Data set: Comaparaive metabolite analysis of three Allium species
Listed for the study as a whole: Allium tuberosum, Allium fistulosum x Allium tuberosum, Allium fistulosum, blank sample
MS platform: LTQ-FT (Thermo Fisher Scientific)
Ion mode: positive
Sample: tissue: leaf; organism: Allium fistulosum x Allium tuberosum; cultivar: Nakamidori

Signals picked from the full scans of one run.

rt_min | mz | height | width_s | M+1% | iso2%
40.65 | 380.032 | 2.5e5 | 393 | - | -
40.71 | 315.093 | 7.7e5 | 22 | - | -
40.74 | 432.238 | 1.3e5 | 5 | 28 | -
40.77 | 235.181 | 5.4e5 | 15 | 15 | -
40.77 | 415.212 | 3.7e5 | 11 | 32 | -
40.77 | 1023.488 | 2.6e5 | 13 | 63 | 23
40.77 | 380.034 | 2.1e5 | 7 | - | -
40.77 | 317.090 | 1.1e5 | 74 | - | -
40.89 | 515.322 | 5.0e5 | 12 | 19 | -
40.89 | 497.311 | 3.1e5 | 12 | 23 | -
40.92 | 532.349 | 1.1e5 | 12 | 42 | -
41.13 | 463.131 | 2.5e5 | 222 | - | -
41.13 | 390.112 | 1.1e5 | 103 | - | -
41.19 | 235.181 | 5.2e5 | 23 | - | -
41.33 | 390.112 | 1.2e5 | 11 | - | -
41.42 | 315.093 | 8.0e5 | 48 | - | -
41.44 | 235.181 | 5.4e5 | 24 | - | -
41.47 | 599.410 | 1.1e6 | 11 | 36 | 7
41.47 | 463.131 | 2.7e5 | 12 | - | -
41.47 | 599.401 | 2.2e5 | 11 | - | -
41.52 | 454.293 | 2.8e5 | 11 | 15 | -
41.52 | 316.093 | 1.9e5 | 32 | - | -
41.52 | 515.322 | 1.8e5 | 11 | 17 | -
41.59 | 390.112 | 1.1e5 | 19 | - | -
41.65 | 317.139 | 1.4e5 | 7 | 33 | -
41.71 | 317.139 | 2.0e5 | 7 | 23 | -
41.73 | 235.181 | 5.2e5 | 13 | 15 | -
41.73 | 317.090 | 1.1e5 | 49 | - | -
41.76 | 496.340 | 2.8e5 | 11 | 36 | -
41.84 | 315.093 | 8.9e5 | 48 | - | -
41.84 | 390.112 | 1.1e5 | 8 | - | -
42.07 | 235.181 | 5.4e5 | 19 | - | -
42.10 | 390.112 | 1.2e5 | 19 | - | -
42.27 | 316.093 | 1.8e5 | 20 | - | -
42.27 | 317.090 | 1.1e5 | 18 | - | -
42.29 | 235.181 | 4.4e5 | 7 | - | -
42.32 | 463.131 | 3.3e5 | 7 | 24 | -
42.32 | 599.411 | 1.7e5 | 13 | 36 | -
42.35 | 315.093 | 7.1e5 | 10 | - | -
42.49 | 463.131 | 3.2e5 | 16 | - | -
42.57 | 235.181 | 5.3e5 | 10 | - | -
42.68 | 235.181 | 5.9e5 | 10 | - | -
42.68 | 389.112 | 4.0e5 | 307 | - | -
42.68 | 380.034 | 2.3e5 | 7 | - | -
42.76 | 390.112 | 1.3e5 | 30 | - | -
42.81 | 235.181 | 5.3e5 | 6 | 14 | -
42.93 | 583.415 | 4.0e6 | 12 | 46 | 10
42.95 | 235.181 | 6.4e5 | 17 | 13 | -
42.95 | 584.410 | 2.6e5 | 12 | 25 | -
42.97 | 380.033 | 2.4e5 | 42 | 18 | -
43.09 | 390.112 | 1.3e5 | 17 | - | -
43.24 | 380.034 | 2.0e5 | 6 | - | -
43.37 | 1138.345 | 1.2e5 | 36 | - | -
43.46 | 1137.009 | 1.3e5 | 42 | 172 | -
43.48 | 235.181 | 6.6e5 | 46 | - | -
43.48 | 380.033 | 2.4e5 | 14 | - | -
43.51 | 1137.677 | 2.4e5 | 50 | 21 | -
43.51 | 1138.011 | 1.8e5 | 54 | - | -
43.65 | 380.034 | 2.3e5 | 7 | - | -
43.68 | 390.112 | 1.4e5 | 45 | - | -
43.77 | 380.034 | 2.2e5 | 7 | - | -
43.96 | 380.033 | 2.4e5 | 30 | - | -
44.09 | 235.181 | 5.8e5 | 6 | - | -
44.23 | 235.181 | 6.9e5 | 37 | - | -
44.23 | 376.040 | 6.6e5 | 11 | - | -
44.31 | 376.038 | 7.2e5 | 528 | - | -
44.47 | 389.112 | 5.0e5 | 99 | - | -
44.57 | 380.033 | 2.4e5 | 18 | - | -
44.57 | 379.039 | 1.2e5 | 180 | - | -
44.60 | 236.184 | 1.1e5 | 38 | - | -
44.73 | 389.112 | 5.3e5 | 31 | - | -
44.76 | 380.033 | 2.4e5 | 27 | - | -
44.78 | 235.181 | 7.2e5 | 11 | - | -
44.84 | 758.572 | 1.4e5 | 402 | - | -
45.00 | 235.181 | 6.2e5 | 6 | - | -
45.16 | 380.033 | 2.4e5 | 21 | - | -
45.24 | 379.039 | 1.1e5 | 42 | 11 | -
45.27 | 235.181 | 7.2e5 | 6 | - | -
45.35 | 236.185 | 1.0e5 | 13 | - | -
45.38 | 376.039 | 7.4e5 | 41 | - | -
45.38 | 782.541 | 1.2e5 | 124 | - | -
45.41 | 601.427 | 1.8e5 | 10 | 44 | -
45.52 | 235.181 | 6.2e5 | 7 | - | -
45.54 | 390.112 | 1.6e5 | 115 | - | -
45.63 | 376.039 | 7.9e5 | 19 | - | -
45.63 | 235.181 | 7.6e5 | 12 | 14 | -
45.63 | 389.112 | 5.7e5 | 112 | - | -
45.63 | 380.034 | 2.5e5 | 10 | - | -
45.63 | 609.292 | 1.1e5 | 38 | - | -
45.71 | 235.181 | 7.1e5 | 7 | - | -
45.85 | 235.181 | 7.3e5 | 7 | 17 | -
45.85 | 379.039 | 1.2e5 | 47 | - | -
45.91 | 235.181 | 7.8e5 | 44 | 16 | -
45.94 | 932.636 | 2.1e5 | 128 | 56 | -
45.97 | 609.293 | 1.0e5 | 15 | - | -
46.17 | 753.555 | 4.9e5 | 123 | 51 | 13
46.17 | 707.439 | 1.3e5 | 12 | 48 | -
46.23 | 235.181 | 7.3e5 | 7 | 2 | -
46.25 | 376.039 | 7.5e5 | 15 | - | -
46.25 | 915.608 | 3.2e5 | 109 | 55 | -
46.25 | 592.504 | 1.7e5 | 107 | 22 | -
46.28 | 380.033 | 2.8e5 | 36 | - | -
46.34 | 591.500 | 4.4e5 | 114 | - | -
46.37 | 390.112 | 1.6e5 | 49 | - | -
46.48 | 376.039 | 8.0e5 | 15 | 13 | -
46.48 | 853.498 | 3.7e5 | 27 | 46 | 11
46.51 | 389.114 | 5.2e5 | 14 | - | -
46.54 | 236.184 | 1.1e5 | 26 | - | -
46.65 | 379.039 | 1.3e5 | 36 | 6 | -
46.68 | 235.181 | 7.6e5 | 7 | 15 | -
46.68 | 601.427 | 1.2e5 | 13 | 40 | -
46.82 | 380.034 | 2.3e5 | 6 | - | -
46.87 | 236.184 | 1.2e5 | 8 | - | -
47.00 | 376.039 | 8.5e5 | 32 | - | -
47.00 | 235.181 | 8.4e5 | 32 | 14 | -
47.00 | 378.035 | 6.8e5 | 719 | 18 | -
47.13 | 565.406 | 1.1e5 | 11 | 35 | -
47.16 | 236.184 | 1.2e5 | 6 | - | -
47.31 | 235.181 | 8.1e5 | 15 | 14 | -
47.31 | 376.039 | 7.9e5 | 14 | - | -
47.34 | 380.034 | 2.3e5 | 10 | - | -
47.34 | 379.039 | 1.2e5 | 17 | - | -
47.39 | 235.181 | 8.1e5 | 6 | - | -
47.39 | 662.442 | 1.4e5 | 13 | 28 | -
47.39 | 782.590 | 1.2e5 | 415 | - | -
47.53 | 235.181 | 8.1e5 | 12 | - | -
47.60 | 376.039 | 7.9e5 | 23 | - | -
47.65 | 380.033 | 2.6e5 | 14 | 19 | -
47.84 | 537.151 | 2.4e5 | 612 | - | -
47.84 | 464.131 | 1.5e5 | 457 | - | -
47.84 | 782.541 | 1.5e5 | 167 | - | -
47.84 | 783.560 | 1.4e5 | 394 | - | -
47.89 | 782.572 | 1.9e6 | 410 | 49 | 12
47.89 | 235.181 | 8.4e5 | 10 | 16 | -
47.94 | 235.181 | 8.6e5 | 12 | 15 | -
47.94 | 376.039 | 7.8e5 | 26 | - | -
47.94 | 380.033 | 2.7e5 | 10 | - | -
48.08 | 380.033 | 2.6e5 | 7 | - | -
48.13 | 236.184 | 1.2e5 | 12 | - | -
48.20 | 463.132 | 5.4e5 | 478 | - | -
48.20 | 705.424 | 1.2e5 | 13 | 34 | -
48.20 | 465.129 | 1.1e5 | 214 | - | -
48.25 | 235.181 | 8.0e5 | 6 | - | -
48.30 | 756.558 | 7.1e5 | 217 | 44 | -
48.37 | 380.033 | 2.6e5 | 34 | - | -
48.37 | 379.039 | 1.3e5 | 44 | - | -
48.58 | 772.480 | 1.1e5 | 13 | 51 | -
48.61 | 235.181 | 8.8e5 | 8 | - | -
48.61 | 376.039 | 8.2e5 | 20 | - | -
48.67 | 235.181 | 8.6e5 | 39 | - | -
48.72 | 782.558 | 2.5e5 | 117 | - | -
48.79 | 235.181 | 8.7e5 | 10 | - | -
48.81 | 380.033 | 2.5e5 | 35 | - | -
48.86 | 716.526 | 1.7e5 | 204 | - | -
48.86 | 236.184 | 1.2e5 | 11 | - | -
48.93 | 780.556 | 1.5e6 | 126 | 49 | -
48.93 | 378.036 | 6.8e5 | 46 | - | -
49.02 | 235.181 | 8.4e5 | 20 | 16 | -
49.07 | 235.181 | 8.2e5 | 6 | 17 | -
49.21 | 376.039 | 8.3e5 | 57 | - | -
49.21 | 380.033 | 2.6e5 | 25 | - | -
49.21 | 379.039 | 1.3e5 | 31 | - | -
49.23 | 235.181 | 9.1e5 | 21 | - | -
49.23 | 702.474 | 1.8e5 | 14 | 40 | -
49.26 | 660.426 | 1.6e5 | 17 | 38 | -
49.44 | 1388.840 | 1.0e5 | 142 | 76 | -
49.49 | 235.181 | 8.3e5 | 6 | 16 | -
49.54 | 235.181 | 8.5e5 | 11 | 15 | -
49.54 | 378.036 | 6.2e5 | 11 | - | -
49.70 | 376.039 | 8.2e5 | 17 | - | -
49.75 | 235.181 | 8.8e5 | 21 | 14 | -
49.80 | 380.033 | 2.5e5 | 27 | 19 | -
49.80 | 379.040 | 1.1e5 | 11 | - | -
49.85 | 236.185 | 1.2e5 | 13 | - | -
50.03 | 379.039 | 1.2e5 | 64 | - | -
50.08 | 376.039 | 7.8e5 | 14 | - | -
50.13 | 235.181 | 7.9e5 | 7 | - | -
50.18 | 376.039 | 7.5e5 | 6 | 2 | -
50.25 | 235.181 | 9.0e5 | 19 | 15 | -
50.34 | 609.293 | 1.2e5 | 126 | - | -
50.39 | 235.181 | 9.3e5 | 17 | 13 | -
50.39 | 376.039 | 8.6e5 | 30 | - | -
50.39 | 378.036 | 6.9e5 | 152 | - | -
50.39 | 380.033 | 2.8e5 | 33 | - | -
50.59 | 235.181 | 8.8e5 | 9 | - | -
50.63 | 609.293 | 1.2e5 | 16 | 27 | -
50.68 | 1139.660 | 2.8e5 | 372 | - | -
50.73 | 235.181 | 8.5e5 | 6 | - | -
50.80 | 380.033 | 2.5e5 | 29 | - | -
50.90 | 236.184 | 1.2e5 | 11 | - | -
50.98 | 376.039 | 7.4e5 | 7 | - | -
51.06 | 379.039 | 1.1e5 | 11 | - | -
51.09 | 726.482 | 2.5e5 | 26 | 45 | 8
51.12 | 235.181 | 8.9e5 | 19 | - | -
51.12 | 691.445 | 4.6e5 | 21 | 39 | 9
51.12 | 673.434 | 1.6e5 | 26 | 45 | -
51.17 | 1317.737 | 1.3e5 | 24 | 83 | 35
51.26 | 619.439 | 2.5e5 | 13 | 43 | 10
51.28 | 617.423 | 1.4e5 | 15 | 26 | 25
51.31 | 1140.664 | 1.9e5 | 372 | - | -
51.31 | 379.039 | 1.2e5 | 13 | - | -
51.36 | 235.181 | 9.5e5 | 21 | 14 | -
51.49 | 379.039 | 1.1e5 | 12 | - | -
51.54 | 235.181 | 8.6e5 | 6 | - | -
51.54 | 758.573 | 2.8e5 | 59 | 36 | -
51.62 | 380.034 | 2.5e5 | 28 | - | -
51.75 | 235.181 | 9.1e5 | 11 | - | -
51.75 | 379.039 | 1.2e5 | 55 | - | -
51.88 | 376.039 | 8.3e5 | 52 | - | -
51.88 | 610.286 | 5.0e5 | 993 | - | -
51.88 | 236.184 | 1.4e5 | 44 | - | -
51.91 | 380.033 | 2.7e5 | 42 | - | -
51.94 | 609.294 | 1.4e5 | 92 | 32 | -
52.02 | 235.181 | 9.4e5 | 30 | - | -
52.02 | 376.039 | 8.0e5 | 18 | - | -
52.04 | 609.281 | 1.5e6 | 1862 | - | -
52.04 | 609.272 | 2.6e5 | 235 | - | -
52.21 | 235.181 | 9.6e5 | 8 | 14 | -
52.21 | 378.037 | 7.0e5 | 8 | 16 | 3
52.26 | 776.237 | 1.2e5 | 172 | - | -
52.32 | 380.033 | 2.4e5 | 15 | - | -
52.44 | 702.217 | 2.0e5 | 261 | 47 | -
52.44 | 1125.692 | 1.2e5 | 165 | 27 | -
52.47 | 376.039 | 8.2e5 | 17 | - | -
52.49 | 235.181 | 8.9e5 | 14 | - | -
52.49 | 378.037 | 7.4e5 | 7 | - | -
52.49 | 554.178 | 2.5e5 | 387 | - | -
52.61 | 235.181 | 8.4e5 | 5 | 13 | -
52.61 | 376.039 | 6.8e5 | 21 | - | -
52.70 | 235.181 | 8.1e5 | 12 | 14 | -
52.73 | 617.423 | 1.6e5 | 16 | 42 | -
52.90 | 376.039 | 7.2e5 | 19 | - | -
52.90 | 378.037 | 5.7e5 | 9 | - | -
52.93 | 235.181 | 9.3e5 | 7 | 14 | -
52.93 | 1123.686 | 5.5e5 | 172 | - | -
52.99 | 796.598 | 1.3e5 | 31 | 50 | 15
52.99 | 1123.648 | 1.1e5 | 174 | - | -
53.02 | 235.181 | 8.8e5 | 25 | - | -
53.02 | 380.033 | 2.2e5 | 36 | - | -
53.30 | 599.401 | 5.4e5 | 16 | 38 | 9
53.33 | 599.411 | 3.5e6 | 13 | 40 | 7
53.33 | 615.407 | 1.5e5 | 16 | 35 | -
53.40 | 380.033 | 1.8e5 | 15 | - | -
53.49 | 794.583 | 1.6e5 | 44 | 53 | 13
53.51 | 235.181 | 8.1e5 | 56 | 13 | -
53.51 | 615.501 | 2.7e5 | 28 | 39 | -
53.54 | 777.556 | 1.5e5 | 28 | 42 | 10
53.60 | 376.039 | 5.1e5 | 8 | - | -
53.71 | 600.405 | 3.2e5 | 16 | 25 | -
53.71 | 615.407 | 1.9e5 | 21 | 40 | -
53.71 | 583.417 | 1.4e5 | 18 | 52 | -
53.74 | 599.411 | 4.9e6 | 16 | 44 | 8
53.76 | 599.422 | 3.3e5 | 20 | - | -
53.76 | 599.431 | 1.2e5 | 16 | 39 | -
53.84 | 236.184 | 1.2e5 | 39 | - | -
53.87 | 617.423 | 2.3e5 | 20 | 44 | 9
53.92 | 376.039 | 5.8e5 | 16 | - | -
54.13 | 282.279 | 1.3e5 | 9 | - | -
54.18 | 1123.686 | 5.6e5 | 74 | - | -
54.21 | 282.280 | 2.4e5 | 12 | 18 | -
54.24 | 380.033 | 2.1e5 | 56 | 17 | -
54.27 | 1124.689 | 3.6e5 | 74 | 35 | -
54.35 | 378.037 | 5.9e5 | 10 | - | -
54.35 | 236.184 | 1.3e5 | 24 | 9 | -
54.47 | 235.181 | 8.8e5 | 52 | 13 | -
54.53 | 380.034 | 1.8e5 | 14 | - | -
54.76 | 235.181 | 8.1e5 | 16 | 15 | -
54.91 | 628.197 | 3.4e5 | 76 | 38 | 7
54.91 | 642.213 | 1.7e5 | 73 | - | -
54.97 | 1139.661 | 2.3e5 | 73 | 73 | -
54.97 | 758.573 | 1.1e5 | 49 | - | -
55.08 | 376.038 | 1.2e6 | 10 | 1 | 85
55.08 | 235.181 | 8.9e5 | 7 | 15 | -
55.08 | 609.272 | 5.1e5 | 8 | 29 | -
55.08 | 380.033 | 4.1e5 | 11 | 20 | 9
55.08 | 540.614 | 4.1e5 | 11 | 82 | -
55.08 | 810.402 | 2.2e5 | 7 | 88 | -
55.08 | 376.034 | 1.7e5 | 7 | - | -
55.08 | 377.042 | 1.6e5 | 8 | 13 | -
55.08 | 611.288 | 1.4e5 | 17 | - | -
55.08 | 540.605 | 1.1e5 | 15 | 73 | -
55.24 | 609.272 | 4.3e5 | 29 | - | -
55.26 | 309.998 | 5.6e5 | 16 | 13 | 36
55.29 | 478.988 | 1.1e5 | 19 | 21 | 106
55.38 | 308.002 | 5.7e5 | 15 | - | -
55.38 | 814.990 | 4.0e5 | 31 | 26 | 106
55.41 | 812.994 | 1.6e5 | 34 | - | -
55.43 | 308.001 | 5.9e5 | 30 | - | -
55.60 | 309.998 | 6.4e5 | 10 | - | -
55.60 | 311.996 | 2.4e5 | 7 | - | -
55.70 | 308.001 | 7.4e5 | 43 | 11 | -
55.73 | 311.995 | 2.8e5 | 22 | 12 | 12
56.02 | 309.998 | 7.0e5 | 25 | - | -
56.04 | 235.181 | 3.7e5 | 25 | - | -
56.12 | 311.995 | 2.8e5 | 22 | - | -
56.14 | 308.002 | 6.9e5 | 13 | - | -
56.14 | 609.272 | 4.7e5 | 27 | 32 | -
56.14 | 311.001 | 1.0e5 | 54 | - | -
56.29 | 235.181 | 3.5e5 | 4 | - | -
56.39 | 308.001 | 6.2e5 | 16 | 13 | -
56.39 | 235.181 | 3.8e5 | 7 | - | -
56.52 | 235.181 | 3.6e5 | 13 | - | -
56.54 | 308.002 | 4.8e5 | 6 | - | -
56.62 | 609.272 | 4.4e5 | 18 | 37 | -
56.72 | 235.181 | 3.0e5 | 8 | - | -
56.84 | 308.001 | 5.8e5 | 17 | - | -
56.89 | 308.002 | 5.0e5 | 6 | - | -
